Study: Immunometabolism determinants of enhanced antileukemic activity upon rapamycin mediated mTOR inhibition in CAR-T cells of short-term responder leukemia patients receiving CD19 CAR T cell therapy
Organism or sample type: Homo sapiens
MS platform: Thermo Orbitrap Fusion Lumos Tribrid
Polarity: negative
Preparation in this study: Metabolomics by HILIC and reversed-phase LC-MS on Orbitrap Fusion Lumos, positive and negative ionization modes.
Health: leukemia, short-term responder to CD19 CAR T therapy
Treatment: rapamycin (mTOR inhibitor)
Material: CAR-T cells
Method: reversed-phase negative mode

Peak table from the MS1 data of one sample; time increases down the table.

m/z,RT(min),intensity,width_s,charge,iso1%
194.9244,2.34,9.5e4,132,-,-
221.8425,2.34,8.6e4,171,-,-
261.8509,2.35,4.3e5,55,-,-
241.8920,2.35,2.5e5,57,-,-
209.8337,2.35,2.4e5,99,-,-
132.9235,2.35,2.0e5,53,-,-
146.9234,2.35,1.8e5,104,-,-
163.8975,2.35,1.8e5,47,-,-
157.8631,2.35,1.7e5,72,-,-
219.8455,2.35,1.2e5,171,-,-
378.7785,2.35,7.7e4,45,-,-
143.9356,2.35,7.5e4,109,-,-
135.9021,2.39,2.5e5,75,-,-
224.8613,2.39,7.9e4,118,-,-
118.9268,2.40,1.6e5,3,-,-
275.0097,2.40,1.4e5,6,-,-
276.0174,2.41,1.4e5,5,-,-
284.0255,2.41,1.2e5,5,-,-
437.9431,2.41,7.6e4,6,-,-
184.9160,2.42,7.9e4,111,-,-
101.9411,2.43,1.5e5,116,-,-
137.8991,2.43,8.0e4,54,-,-
275.8796,2.44,1.2e5,169,-,-
159.8601,2.45,1.0e5,72,-,-
247.9625,2.45,7.9e4,81,-,-
217.8655,2.46,5.5e5,101,-,-
239.9030,2.46,4.5e5,169,-,-
173.9262,2.46,3.6e5,75,-,-
227.8944,2.46,3.4e5,83,-,-
129.9364,2.46,2.9e5,65,-,-
125.8732,2.46,2.6e5,89,-,-
197.9025,2.46,2.5e5,75,-,-
231.9318,2.46,1.9e5,409,-,-
229.8743,2.46,1.8e5,168,-,-
127.8703,2.46,1.6e5,85,-,-
164.9571,2.46,1.2e5,128,-,-
205.9358,2.46,1.1e5,151,-,-
350.8584,2.46,8.9e4,84,-,-
179.9363,2.46,8.4e4,154,-,-
180.8997,2.47,1.4e5,171,-,-
